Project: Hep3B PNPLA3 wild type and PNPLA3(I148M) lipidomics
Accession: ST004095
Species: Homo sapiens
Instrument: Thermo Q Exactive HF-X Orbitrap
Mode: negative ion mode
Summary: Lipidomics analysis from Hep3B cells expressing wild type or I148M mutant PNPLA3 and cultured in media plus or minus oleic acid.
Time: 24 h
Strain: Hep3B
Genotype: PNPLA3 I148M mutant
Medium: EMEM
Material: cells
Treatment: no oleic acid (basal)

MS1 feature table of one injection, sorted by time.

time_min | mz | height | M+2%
19.14 | 326.188 | 3.9e4 | -
19.14 | 713.537 | 3.9e4 | -
19.15 | 712.487 | 1.7e5 | -
19.15 | 481.332 | 1.1e5 | -
19.15 | 236.105 | 7.0e4 | -
19.15 | 700.483 | 4.5e4 | -
19.15 | 1510.937 | 4.0e4 | -
19.17 | 1515.949 | 1.7e5 | 48
19.17 | 1583.936 | 9.4e4 | 50
19.17 | 1463.921 | 6.0e4 | -
19.17 | 795.635 | 3.9e4 | -
19.18 | 299.919 | 3.0e5 | -
19.18 | 735.582 | 2.3e5 | -
19.18 | 701.584 | 1.5e5 | -
19.18 | 513.452 | 1.0e5 | -
19.18 | 221.154 | 5.5e4 | -
19.18 | 1652.927 | 4.6e4 | -
19.18 | 277.145 | 4.3e4 | -
19.18 | 539.505 | 3.9e4 | -
19.19 | 579.572 | 1.7e5 | -
19.19 | 569.515 | 6.9e4 | -
19.19 | 623.599 | 4.6e4 | -
19.21 | 1509.929 | 5.2e4 | -
19.21 | 290.866 | 4.6e4 | -
19.21 | 716.617 | 4.5e4 | -
19.21 | 651.630 | 4.4e4 | -
19.21 | 239.129 | 4.0e4 | -
19.21 | 482.336 | 3.9e4 | -
19.23 | 611.562 | 1.9e5 | -
19.24 | 1473.978 | 3.5e5 | 76
19.24 | 584.533 | 1.4e5 | -
19.24 | 725.495 | 1.3e5 | -
19.24 | 1541.965 | 1.0e5 | -
19.27 | 1609.951 | 7.0e4 | 40
19.27 | 227.092 | 5.3e4 | -
19.29 | 583.530 | 2.7e5 | -
19.29 | 708.689 | 1.0e5 | -
19.29 | 612.565 | 9.3e4 | -
19.29 | 582.531 | 4.8e4 | -
19.29 | 659.454 | 4.1e4 | -
